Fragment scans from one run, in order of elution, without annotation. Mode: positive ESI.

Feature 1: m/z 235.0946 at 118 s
213.9225  100
86.0969  86
235.0941  50
183.9117  27
201.9224  27
99.9878  21
203.9379  20
117.9977  19
177.0570  17
231.9363  14
207.0572  11
177.0928  11
179.1091  10
219.9364  10
90.9776  8
84.9606  8
229.9968  5
206.9819  5

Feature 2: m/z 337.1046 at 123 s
337.1035  100
143.1192  2
296.1537  1
177.0563  1
315.8885  1
334.1854  1
148.1295  1
201.2220  1
146.1159  1
96.8862  1
99.9060  1

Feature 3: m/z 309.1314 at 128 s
309.1348  100
175.0775  22
277.1086  17
120.0818  8
286.9303  7
147.0812  6
247.1336  5
291.1614  5
140.0697  4
161.0812  4
204.0789  4

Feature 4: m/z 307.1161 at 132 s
307.1196  100
289.1440  4
107.0869  3
290.9929  2
262.0374  2
121.0136  2

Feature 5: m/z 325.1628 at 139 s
325.1616  100
221.0970  7
265.0891  5
307.1552  4
89.0606  3
267.1252  3
280.7235  3
87.0453  3
133.0871  2

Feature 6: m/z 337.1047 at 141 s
337.1034  100
296.1554  5
149.0726  4
86.0976  3
315.8905  1
176.0722  1
319.1204  1
137.0606  1
243.0660  1
149.0614  1
80.9487  1
94.8555  1

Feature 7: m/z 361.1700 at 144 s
361.1674  100
149.0242  3
151.0401  2
301.1142  2
338.8581  2
232.9308  2
163.0771  2
86.0977  2
140.0693  1
338.9152  1
160.1348  1
147.0442  1
221.0818  1
279.1742  1
339.9361  1
102.9233  1

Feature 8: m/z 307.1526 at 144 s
307.1507  100
289.1464  7
291.1611  3
251.1279  3
167.0693  2
249.1119  2
91.9258  2
290.1505  2
207.1006  2
291.1279  2
120.0824  2
86.0972  1

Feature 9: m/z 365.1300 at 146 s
90.9780  100
140.0697  37
207.1149  31
173.1303  31
120.0821  30
265.1608  29
349.2016  29
86.0977  27
129.1103  27
279.1740  26
143.8932  24
97.0658  24
342.3202  24
95.9187  21

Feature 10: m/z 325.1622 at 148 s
325.1664  100
221.0990  10
89.0606  10
307.1543  9
87.0451  9
123.0428  8
249.0948  8
237.0936  6
251.1292  6
161.0585  5
101.0607  5
258.9424  5
95.0503  5
98.9850  5
83.0502  4

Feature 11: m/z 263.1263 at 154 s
263.1252  100
245.0951  4
247.1348  3
240.9126  3
113.0607  3
123.0811  3
223.0952  3
84.9608  3
207.1026  3
107.0864  3
217.1251  3
93.0712  3
245.1176  3
121.1029  2
201.1298  2
185.1352  2
159.0822  2
205.0866  2

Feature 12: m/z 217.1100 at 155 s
194.9434  100
177.0909  18
157.0260  17
189.0908  14
172.9537  14
195.9436  14
212.9566  9
193.9502  8
176.9354  8
201.0933  8
154.9436  6
173.0831  6
159.0814  3
155.0716  3
129.0710  3
172.1344  3
133.0662  3
84.9608  3

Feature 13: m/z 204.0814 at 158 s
204.0807  100
139.9821  38
141.9782  8
113.9638  6
129.1404  4
116.9675  4
140.9836  4
131.9756  4
84.9611  4
163.0010  4
147.0822  3
112.1133  3
148.0877  2
107.0612  2
145.0660  2
145.1021  2
105.0711  1
116.0538  1

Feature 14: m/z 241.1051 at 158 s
241.1045  100
105.0338  55
217.9594  10
194.9435  8
115.0767  4
127.0381  3
95.0501  2
218.9624  2
106.0382  2
93.0709  1
95.0865  1
105.0709  1
219.9583  1
84.9605  1
196.9427  1
107.0867  1
223.0999  1
197.0141  1

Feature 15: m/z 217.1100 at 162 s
194.9434  100
177.0908  20
172.9537  17
157.0263  16
195.9460  13
212.9564  8
172.1355  7
176.9348  6
131.0089  5
155.0713  4
84.9607  4
193.9498  4
173.1343  3
190.9653  3
164.0852  3
105.0349  3
154.9435  3
105.0712  3

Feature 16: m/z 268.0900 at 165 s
245.0696  100
263.0802  47
227.0591  37
246.0724  11
105.0340  6
245.0460  5
228.0658  5
189.0457  5
83.0504  5
264.0881  4
171.0352  4
136.0635  4
209.1198  4
209.0515  4
251.1312  4
99.0454  4
81.0711  3
95.0865  3

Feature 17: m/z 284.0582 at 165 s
261.0418  100
262.0449  14
245.0694  10
225.0206  6
243.0304  6
187.0079  6
279.0514  5
215.1899  5
156.1404  4
198.1629  4
263.0843  3
95.0867  3
81.0709  3
172.0622  2
121.1025  2
93.0710  2
133.1021  2
90.9485  2

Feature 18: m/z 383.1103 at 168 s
383.1093  100
283.1735  5
120.0822  4
337.0981  3
331.1967  3
140.0706  3
86.0975  3
203.1093  3
125.0716  3
107.0508  3
110.0725  3
85.0707  2
186.0327  2

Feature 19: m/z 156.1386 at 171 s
125.0026  100
106.9923  47
97.0080  31
78.9976  9
115.9644  6
113.9640  4
126.9556  4
156.1382  4
97.0653  4
114.9665  3
144.9661  3
131.9743  3
85.0653  3
130.0626  3
133.9499  2
95.0861  2
133.9745  2
132.9765  2

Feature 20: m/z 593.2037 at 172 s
593.1992  100
575.1858  25
91.0578  20
355.0765  16
285.0140  15
576.2028  11
140.0689  8
545.1848  5
299.0644  5
137.0606  5
557.1832  5
128.1217  3
286.0143  3
175.0377  3
283.0327  3

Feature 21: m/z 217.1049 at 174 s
217.1046  100
194.9431  47
198.1852  14
212.9528  8
195.9433  8
172.9539  6
157.0267  5
106.0877  4
156.1765  4
200.2036  4
88.0770  4
159.1186  4
172.1350  4
199.1914  4
203.1457  4
166.9480  3
100.0768  2
200.1310  2

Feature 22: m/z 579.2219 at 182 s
579.2203  100
159.0416  11
175.0380  4
382.1460  3
140.0692  2
384.1541  2
133.0875  2
202.7733  2
89.0609  2

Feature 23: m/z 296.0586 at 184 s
273.0417  100
255.0312  31
237.0208  23
274.0444  19
277.1908  18
232.9274  14
250.9379  14
133.0648  9
227.0369  8
219.0135  7
256.0379  7
275.0851  6
257.0731  6
273.0144  6
278.1975  5
238.0277  5
251.1832  5
84.9611  5

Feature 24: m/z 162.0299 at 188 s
139.9821  100
116.9664  37
80.9456  15
138.9860  7
98.9559  4
140.9821  4
105.0339  4
115.9702  3
137.9869  3
84.9603  2
131.0492  2
114.9712  2
117.9663  1
113.9640  1
140.0297  1

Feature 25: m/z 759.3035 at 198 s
759.2975  100
338.1189  8
159.0435  8
299.0643  4
300.0658  3
729.2967  3
137.0605  3
307.0965  2
393.2669  2
441.0685  2
743.8139  2
149.0466  2
294.2866  2
147.0456  2
412.2304  2
91.0590  2

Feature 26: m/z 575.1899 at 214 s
137.0612  100
140.0694  73
545.1827  57
159.0432  33
546.1878  27
103.0769  26
365.0134  22
135.0815  19
234.2549  19
361.9350  18

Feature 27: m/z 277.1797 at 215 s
277.1835  100
231.1743  47
123.0806  33
121.1014  23
213.1637  22
109.0651  19
149.0234  16
232.1778  11
139.1117  10
213.9226  9
259.1696  9
173.1323  9
109.1017  8
97.0653  8
81.0704  7
95.0860  7
131.0857  7
93.0701  7

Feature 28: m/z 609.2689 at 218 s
609.2671  100
355.0699  40
159.0418  22
91.0579  20
285.0096  18
299.0609  17
239.0945  16
356.0708  10
167.0553  9
137.0597  8
384.1606  6
373.0882  5
147.0458  5
419.0020  5
140.0697  5
221.0873  4
286.0139  4
300.0652  3

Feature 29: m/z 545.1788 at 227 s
545.1785  100
140.0700  17
381.1323  11
137.0614  9
151.0410  8
382.1400  3
200.2388  3
147.0455  2
367.1193  2
349.7261  2
122.1196  2
131.0507  2
183.9496  2
76.0803  1
93.8620  1

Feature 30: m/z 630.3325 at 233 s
549.3091  100
607.3138  33
513.2883  32
550.3141  30
531.3008  25
140.0699  18
608.3212  17
527.3080  16
84.9611  14
147.0458  12
545.3245  11
137.0613  10
514.3042  9
563.3019  5
559.3016  5
589.3096  4
495.2827  4
546.3267  4

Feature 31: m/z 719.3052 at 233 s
137.0597  100
163.0752  24
138.0631  12
271.0965  12
665.2697  11
131.0492  10
151.0751  6
666.2789  6
175.0775  6
461.2046  6
147.0456  6
219.1048  6
475.1837  6
203.1094  6
429.1768  5
189.0935  5
265.0889  5
241.0887  4

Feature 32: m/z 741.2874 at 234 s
741.2876  100
159.0416  14
384.1537  11
137.0612  5
140.0691  3
385.1625  2
515.1800  2
147.0452  2
488.2747  2
301.0729  1
502.1657  1
217.0852  1
111.0440  1
109.9415  1
499.1483  1
102.0998  1
165.0926  1
147.0809  1

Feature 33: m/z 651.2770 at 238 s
651.2771  100
159.0417  24
384.1523  5
137.0613  3
385.1675  3
147.0456  3
111.0431  2
160.0468  1
369.1358  1
140.0694  1
175.0383  1
147.1180  1
203.0694  1
125.0616  1
187.0773  1
544.8912  1
128.1119  1

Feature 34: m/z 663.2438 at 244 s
397.1252  100
663.2406  61
159.0417  52
140.0682  34
398.1292  26
289.1044  16
137.0613  10
201.0557  8
202.0612  6
397.0777  4
179.0723  3
107.0868  3
175.0784  3
147.0455  3
123.0066  2
135.1185  2
121.1022  2
541.1334  2

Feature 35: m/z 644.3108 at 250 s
140.0682  100
557.2782  47
575.2890  35
513.2889  32
539.2675  29
559.2927  22
558.2819  20
621.2958  16
576.2936  14
84.9602  14
514.2919  12
603.2823  12
495.2760  12
515.3013  11
540.2693  10
560.2982  8
137.0598  8
531.3018  7

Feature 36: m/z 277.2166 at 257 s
277.2205  100
93.0703  42
95.0860  42
81.0705  37
121.1014  34
107.0858  30
149.0233  28
135.1168  27
133.1014  25
109.1014  23
119.0858  22
171.1378  21
105.0702  20
149.1326  20
79.0549  18
161.1323  18
147.1168  17
259.2095  17

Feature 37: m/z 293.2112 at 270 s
151.1117  100
177.1274  86
293.2151  84
99.0808  66
81.0705  63
277.2160  61
93.0703  58
95.0860  56
109.1015  54
275.2004  53
133.1012  41
147.0439  40
121.1013  39
277.0862  37
161.0961  36
107.0858  36
119.0858  35
147.1167  29

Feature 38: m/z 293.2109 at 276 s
275.2002  100
163.1116  82
95.0860  66
293.2152  66
81.0705  62
107.0495  60
93.0704  55
229.1948  52
121.1013  50
137.0962  39
107.0858  39
257.1897  36
109.1014  36
133.1012  36
79.0548  34
99.0809  34
145.1012  33
135.1169  33

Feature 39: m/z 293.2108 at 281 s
293.2149  100
95.0860  100
137.0961  100
81.0705  80
277.2160  77
109.1015  61
93.0703  60
151.1117  59
275.2005  57
147.0441  52
121.1013  46
99.0808  45
119.0857  44
107.0860  40
133.1012  39
135.1185  36
186.0913  36
105.0703  35

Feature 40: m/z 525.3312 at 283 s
434.3050  100
435.3084  44
525.3284  21
140.0682  12
137.0596  4
436.3120  4
270.3195  3
434.2209  3
147.0458  3
200.2404  3
93.0711  2
119.0867  2
147.1185  1
109.1021  1
95.0864  1
210.0940  1
145.1023  1
107.0869  1

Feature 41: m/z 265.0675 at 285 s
248.0651  100
249.0684  22
221.1325  10
136.0758  7
147.0441  7
119.0493  6
206.1195  6
95.0859  5
250.0835  5
125.0976  5
81.0704  5
120.0808  4
222.1386  4
121.1024  4
93.0711  3
109.1024  3
248.0296  3
247.0790  3

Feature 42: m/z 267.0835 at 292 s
250.0808  100
252.0968  38
251.0842  25
267.0874  18
147.0441  8
119.0493  7
95.0860  5
237.0728  5
235.0570  5
81.0705  4
121.1013  4
109.1015  4
83.0861  3
107.0858  3
249.0938  3
119.0858  3
249.1853  3
93.0704  3

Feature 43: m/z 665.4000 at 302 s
177.0547  100
315.1946  87
299.1997  86
269.1895  72
317.2159  72
137.0596  72
195.0650  66
121.1014  65
109.1015  65
153.0550  65
95.0860  64
119.0857  60
171.0137  56
201.1641  55
133.1013  55
270.3148  54
145.1012  54
147.1169  54

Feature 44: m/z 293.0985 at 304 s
276.0964  100
293.0987  30
277.0995  26
81.0704  4
95.0859  4
277.2154  3
261.0729  3
147.0440  3
109.1014  3
278.0982  2
93.0702  2
121.1013  2
151.1115  2
275.2000  2
95.0495  2
119.0857  2
247.1687  2
107.0858  2

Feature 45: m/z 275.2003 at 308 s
93.0703  100
257.1897  75
133.1012  72
231.1170  70
95.0860  69
111.0807  64
121.1013  61
147.1168  56
107.0858  54
147.0804  51
109.1015  49
217.1589  47
81.0704  47
105.0702  43
119.0856  41
159.1167  38
231.1741  38
229.1587  35

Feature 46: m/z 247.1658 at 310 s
124.0870  100
125.0907  7
247.1677  5
203.0854  5
148.0868  4
205.1011  2
161.0959  2
165.1134  2
206.1398  2
201.1636  2
202.0772  1
189.1140  1
204.0890  1
81.0703  1
95.0859  1
119.0858  1
93.0702  1

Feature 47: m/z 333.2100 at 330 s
318.1436  100
316.1273  18
269.1898  15
287.2006  15
315.1959  13
289.1042  11
109.1031  7
317.1296  6
303.1193  6
95.0875  5
121.1031  5
145.1012  5
107.0875  5
275.0878  5
271.2052  4
251.1792  4
173.1325  4
241.1949  4

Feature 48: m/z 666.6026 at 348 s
171.0138  100
155.0189  21
391.3053  17
153.0032  13
643.5874  13
172.0164  11
644.5899  8
392.3081  6
299.2003  6
253.1948  4
317.2107  4
271.2055  3
407.3002  3
173.1323  3
109.1014  3
107.0858  3
95.0870  3
121.1012  3

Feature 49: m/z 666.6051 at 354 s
171.0138  100
155.0189  21
391.3053  20
643.5868  13
153.0032  10
172.0163  10
644.5898  9
392.3074  7
329.2104  6
311.2004  6
407.3002  4
173.0134  3
251.1793  3
253.1947  3
173.1322  3
447.3457  2
156.0187  2
109.1013  2

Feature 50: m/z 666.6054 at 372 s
171.0139  100
155.0190  22
391.3057  14
153.0034  11
172.0163  11
643.5874  11
644.5902  6
392.3084  5
407.3006  3
173.0134  2
156.0208  2
137.0082  2
172.9955  2
645.5881  2
156.9984  2
447.3451  1
95.0860  1
154.0034  1

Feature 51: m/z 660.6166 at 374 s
171.0139  100
643.5875  35
644.5908  25
391.3050  24
155.0190  20
153.0036  15
172.0138  12
392.3077  7
645.5928  7
95.0869  4
81.0711  4
407.3067  4
313.2243  3
107.0870  3
625.5890  3
137.0092  3
97.1023  2
643.4849  2

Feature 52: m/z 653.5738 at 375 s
653.5717  100
185.0295  66
171.0139  35
169.0345  16
167.0189  12
155.0191  7
153.0030  7
186.0303  6
95.0870  5
81.0706  4
121.1027  3
172.0164  3
107.0870  3
109.1025  3
93.0712  3
159.1189  3
83.0868  3
419.3061  2

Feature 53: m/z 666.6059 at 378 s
171.0139  100
155.0190  21
391.3054  19
643.5871  11
153.0033  11
172.0164  10
644.5891  8
392.3077  6
407.3005  3
173.0135  3
137.0102  2
156.0213  2
645.5918  2
172.9955  2
447.3458  2
156.9981  2
389.2982  2
393.3049  2

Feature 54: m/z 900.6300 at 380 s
433.2982  100
229.0013  51
434.3000  32
147.1198  18
214.9856  18
213.0066  15
281.1056  14
247.0125  14
254.9668  14
325.0774  14
91.0580  12
267.0945  11
409.1700  11
240.9835  10
297.0998  10
230.0016  10
579.3743  10
197.0123  9

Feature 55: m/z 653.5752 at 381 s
653.5718  100
185.0296  66
171.0138  33
169.0347  16
167.0213  11
155.0210  8
186.0332  7
153.0034  4
81.0712  4
172.0164  3
95.0871  3
109.1028  3
170.0379  3
83.0868  3
401.2979  2
121.1028  2
187.0285  2
93.0708  2

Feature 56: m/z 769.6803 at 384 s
229.0012  100
769.6738  69
214.9856  40
247.0119  30
213.0066  29
232.9961  20
197.0114  17
230.0014  15
198.9938  13
248.9949  9
230.9834  8
281.1103  7
81.0711  6
267.0944  6
215.9883  5
95.0869  5
121.1028  5
248.0156  5

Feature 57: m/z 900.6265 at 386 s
433.2980  100
229.0011  48
434.3007  33
147.1218  18
325.0778  16
214.9854  16
213.0062  15
267.0894  14
281.1053  14
254.9631  13
247.0118  13
579.3736  12
91.0579  10
283.0843  10
409.1707  10
509.2981  9
240.9835  8
197.0118  8

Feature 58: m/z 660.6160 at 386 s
171.0139  100
643.5870  37
644.5892  26
391.3057  21
155.0190  21
153.0054  14
172.0164  12
392.3084  7
645.5925  7
407.3004  5
173.0137  4
625.5948  3
447.3545  3
137.0103  3
393.3126  3
81.0712  2
95.0871  2
156.0209  2

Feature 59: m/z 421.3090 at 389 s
421.3093  100
365.2470  18
366.2504  6
309.1903  5
109.1028  2
95.0870  1
171.1394  1
310.1903  1
81.0711  1
149.0247  1
83.0865  1
93.0708  1
147.1177  1

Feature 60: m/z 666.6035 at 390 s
171.0138  100
155.0189  22
391.3054  13
153.0032  11
172.0135  10
643.5867  9
644.5894  6
392.3074  4
173.0111  3
407.2998  3
156.0180  2
137.0082  2
156.9982  2
645.5891  2
172.9931  1
194.0298  1
447.3460  1
393.3054  1

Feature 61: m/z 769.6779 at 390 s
229.0012  100
769.6754  57
214.9854  47
213.0063  28
247.0117  28
232.9962  22
197.0113  18
230.0016  15
248.9946  9
198.9909  9
230.9832  8
228.9799  6
215.9889  5
248.0159  5
281.1097  5
214.0092  4
447.3553  4
121.1027  4

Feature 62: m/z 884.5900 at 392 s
433.2980  100
434.3001  59
229.0013  55
147.1197  32
214.9856  25
435.3062  24
247.0119  20
213.0063  20
281.1100  19
254.9623  18
579.3748  18
325.0833  18
91.0579  17
230.0020  17
297.1054  13
240.9872  11
255.0033  11
509.3074  11

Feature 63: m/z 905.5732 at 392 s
905.5792  100
91.0588  5
95.0870  5
299.0637  4
229.0046  4
359.0318  4
231.0007  4
433.3057  4
133.1019  4
167.0573  4
182.9870  3
129.8958  3
109.1027  3
81.0710  3
77.0422  3
147.1212  3
117.0944  3
93.0708  3

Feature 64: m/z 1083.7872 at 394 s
553.3896  100
313.1804  81
554.3931  33
314.1835  12
313.1461  4
555.4008  4
263.2025  4
999.7303  1

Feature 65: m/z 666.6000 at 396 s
171.0138  100
155.0189  21
391.3056  17
643.5870  13
153.0032  12
172.0164  11
644.5900  9
392.3075  6
407.3006  4
156.0209  3
173.0135  2
156.9983  2
172.9956  2
645.5875  2
137.0100  2
447.3469  1
194.0304  1
393.3120  1

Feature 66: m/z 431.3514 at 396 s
167.0702  100
431.3488  32
151.0773  23
229.0016  19
387.1430  17
207.1048  16
165.0910  12
168.0759  10
214.9890  10
221.1208  10
81.0712  9
95.0870  9
193.0888  9
165.0566  8
341.1423  8
179.0726  7
247.0151  7
85.1025  7

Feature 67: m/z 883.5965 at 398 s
433.2975  100
229.0013  80
434.3080  36
254.9630  35
147.1220  29
214.9858  26
213.0064  23
325.0820  20
255.0027  18
240.9884  16
91.0589  16
409.1780  15
247.0164  15
281.1103  15
267.0937  14
579.3824  13
268.9811  10
423.1949  7

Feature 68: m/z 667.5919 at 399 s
171.0139  100
155.0190  23
172.0164  18
391.3055  15
644.5901  12
153.0034  11
173.0134  10
392.3078  10
643.5886  8
645.5916  6
156.0210  4
393.3065  3
407.3082  3
154.0053  2
172.9958  2
137.0104  2
157.0179  2
157.0006  2

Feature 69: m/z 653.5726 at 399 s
653.5722  100
185.0295  68
171.0137  37
169.0346  19
167.0212  13
155.0188  9
186.0328  7
153.0054  5
172.0165  4
200.2404  3
207.0887  3
419.3064  2
145.0612  1
170.0368  1
187.0285  1
151.0252  1
401.2981  1
193.0742  1

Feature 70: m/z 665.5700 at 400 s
171.0138  100
665.5692  30
155.0189  21
391.3054  18
643.5872  15
153.0033  12
644.5898  4
172.0134  4
407.3008  3
392.3084  3
137.0079  2
447.3447  1
194.0306  1
172.9929  1
156.9981  1
389.2909  1

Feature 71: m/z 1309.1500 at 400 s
665.5691  100
666.5718  69
667.5716  21

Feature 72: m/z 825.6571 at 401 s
825.6565  100
441.0117  2
391.6845  2
92.0518  2
99.8640  2
98.9862  2

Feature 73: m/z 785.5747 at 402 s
785.5762  100
229.0013  14
213.0093  7
247.0152  7
379.1328  2
647.6474  2
752.5859  2
522.6410  2
205.8712  2
124.0879  2
529.9208  2
298.3328  2
539.7607  2
343.8950  2
582.1014  2
203.8022  2
597.0815  1
88.8930  1

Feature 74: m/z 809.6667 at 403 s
809.6658  100

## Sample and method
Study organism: Homo sapiens
Instrument: Q Exactive
Preparation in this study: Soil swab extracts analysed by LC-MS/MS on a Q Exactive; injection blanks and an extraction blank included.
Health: pre rupture
Time: 0 days since placement
Setting: pine forest
Treatment: corpse decomposition
Material: soil beneath corpse left hip
Title: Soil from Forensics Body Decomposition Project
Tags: Corpse, Swab, Decomposition
Repository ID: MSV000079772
